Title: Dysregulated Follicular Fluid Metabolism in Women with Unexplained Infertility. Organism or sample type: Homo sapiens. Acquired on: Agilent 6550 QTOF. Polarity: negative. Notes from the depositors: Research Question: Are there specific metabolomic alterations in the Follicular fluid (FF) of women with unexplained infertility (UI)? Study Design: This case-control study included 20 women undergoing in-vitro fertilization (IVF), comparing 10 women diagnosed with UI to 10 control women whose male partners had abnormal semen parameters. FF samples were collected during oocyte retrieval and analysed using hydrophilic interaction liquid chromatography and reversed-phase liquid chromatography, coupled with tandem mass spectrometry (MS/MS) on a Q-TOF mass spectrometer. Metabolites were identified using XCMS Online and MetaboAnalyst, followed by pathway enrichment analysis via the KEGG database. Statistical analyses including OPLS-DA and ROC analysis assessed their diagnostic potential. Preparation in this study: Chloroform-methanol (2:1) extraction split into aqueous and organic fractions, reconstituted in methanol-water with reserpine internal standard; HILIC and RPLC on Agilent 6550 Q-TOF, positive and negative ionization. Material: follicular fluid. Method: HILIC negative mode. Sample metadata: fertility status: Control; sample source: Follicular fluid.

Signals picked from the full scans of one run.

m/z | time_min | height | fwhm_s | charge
970.0302 | 22.35 | 7.0e2 | 19 | -
626.9999 | 22.35 | 6.8e2 | 26 | -
920.0246 | 22.35 | 6.5e2 | 24 | -
998.0303 | 22.35 | 6.2e2 | 31 | -
171.0098 | 22.41 | 1.8e3 | 15 | -
502.2046 | 22.41 | 9.5e2 | 22 | -
653.0111 | 22.41 | 9.2e2 | 31 | -
236.0959 | 22.41 | 9.0e2 | 15 | -
454.9906 | 22.41 | 8.8e2 | 12 | -
637.0092 | 22.41 | 8.8e2 | 57 | -
484.9889 | 22.41 | 6.8e2 | 22 | -
164.8346 | 22.45 | 9.8e2 | 56 | -
640.9967 | 22.45 | 8.9e2 | 13 | -
639.0022 | 22.45 | 8.9e2 | 51 | -
913.0194 | 22.45 | 8.8e2 | 73 | -
352.9924 | 22.45 | 8.4e2 | 31 | -
372.9950 | 22.45 | 7.0e2 | 22 | -
365.0412 | 22.45 | 7.0e2 | 18 | -
450.9992 | 22.45 | 6.9e2 | 22 | -
275.1631 | 22.47 | 1.7e3 | 68 | -
947.0302 | 22.47 | 9.0e2 | 34 | -
511.0062 | 22.47 | 8.0e2 | 13 | -
280.9796 | 22.47 | 7.9e2 | 28 | -
299.1425 | 22.47 | 7.8e2 | 13 | -
268.9837 | 22.48 | 9.5e2 | 31 | -
220.0597 | 22.48 | 9.0e2 | 15 | -
691.0101 | 22.48 | 8.4e2 | 24 | -
402.9902 | 22.48 | 8.0e2 | 13 | -
489.1535 | 22.48 | 7.7e2 | 54 | -
915.0235 | 22.50 | 1.0e3 | 17 | -
673.0095 | 22.50 | 8.0e2 | 23 | -
631.0003 | 22.50 | 7.8e2 | 64 | -
216.9866 | 22.50 | 7.7e2 | 11 | -
573.2517 | 22.50 | 6.5e2 | 14 | -
199.8008 | 22.50 | 6.4e2 | 17 | -
902.0237 | 22.50 | 6.1e2 | 12 | -
331.0867 | 22.52 | 1.5e3 | 33 | -
375.0110 | 22.52 | 1.4e3 | 15 | -
464.9925 | 22.52 | 9.1e2 | 32 | -
530.9932 | 22.52 | 8.7e2 | 30 | -
615.0049 | 22.52 | 8.3e2 | 38 | -
679.0050 | 22.52 | 8.1e2 | 56 | -
488.9992 | 22.52 | 6.4e2 | 13 | -
853.0185 | 22.59 | 9.2e2 | 84 | -
599.0052 | 22.59 | 9.1e2 | 24 | -
377.0099 | 22.59 | 9.0e2 | 10 | -
383.3465 | 22.59 | 8.8e2 | 36 | -
616.9981 | 22.59 | 8.0e2 | 24 | -
673.0018 | 22.59 | 7.8e2 | 31 | -
412.9932 | 22.59 | 7.6e2 | 21 | -
204.9819 | 22.59 | 7.4e2 | 15 | -
999.0220 | 22.63 | 8.9e2 | 20 | -
795.0096 | 22.63 | 7.7e2 | 17 | -
438.9942 | 22.63 | 7.5e2 | 11 | -
288.9884 | 22.63 | 7.5e2 | 13 | -
802.0222 | 22.63 | 6.4e2 | 14 | -
290.9850 | 22.65 | 9.7e2 | 30 | -
891.0277 | 22.65 | 9.0e2 | 7 | -
398.9961 | 22.65 | 8.2e2 | 7 | -
430.9920 | 22.65 | 7.2e2 | 17 | -
633.0043 | 22.65 | 6.9e2 | 23 | -
534.9977 | 22.65 | 6.2e2 | 20 | -
190.9532 | 22.66 | 1.0e3 | 14 | -
283.1032 | 22.66 | 9.7e2 | 11 | -
384.1385 | 22.66 | 9.6e2 | 21 | -
657.0047 | 22.66 | 9.2e2 | 20 | -
767.0121 | 22.66 | 8.6e2 | 24 | -
382.9930 | 22.66 | 8.3e2 | 19 | -
524.9983 | 22.66 | 7.8e2 | 17 | -
526.9951 | 22.66 | 7.4e2 | 21 | -
810.0217 | 22.66 | 6.9e2 | 22 | -
934.0242 | 22.66 | 6.5e2 | 16 | -
568.9964 | 22.66 | 6.5e2 | 24 | -
907.0242 | 22.68 | 8.0e2 | 22 | -
318.9844 | 22.68 | 7.7e2 | 12 | -
254.0389 | 22.68 | 7.4e2 | 19 | -
238.9905 | 22.68 | 6.4e2 | 11 | -
623.0046 | 22.70 | 9.2e2 | 33 | -
799.0052 | 22.70 | 8.1e2 | 8 | -
773.0079 | 22.70 | 7.8e2 | 13 | -
448.9941 | 22.70 | 6.5e2 | 11 | -
856.0279 | 22.70 | 6.5e2 | 13 | -
835.0220 | 22.71 | 8.9e2 | 29 | -
602.9974 | 22.71 | 7.9e2 | 17 | -
587.0041 | 22.71 | 7.9e2 | 10 | -
507.0028 | 22.76 | 6.9e2 | 11 | -
936.0296 | 22.76 | 6.6e2 | 11 | -
416.9932 | 22.81 | 7.4e2 | 15 | -
545.0021 | 22.81 | 7.0e2 | 22 | -
954.0312 | 22.81 | 6.6e2 | 7 | -
437.0004 | 22.83 | 7.1e2 | 12 | -
952.0299 | 22.83 | 6.7e2 | 10 | -
132.9893 | 22.83 | 6.2e2 | 8 | -
304.9895 | 22.83 | 5.5e2 | 5 | -
328.9800 | 22.85 | 9.5e2 | 21 | -
962.0298 | 22.85 | 6.1e2 | 11 | -
970.0254 | 22.86 | 6.0e2 | 13 | -
676.9966 | 22.88 | 7.1e2 | 13 | -
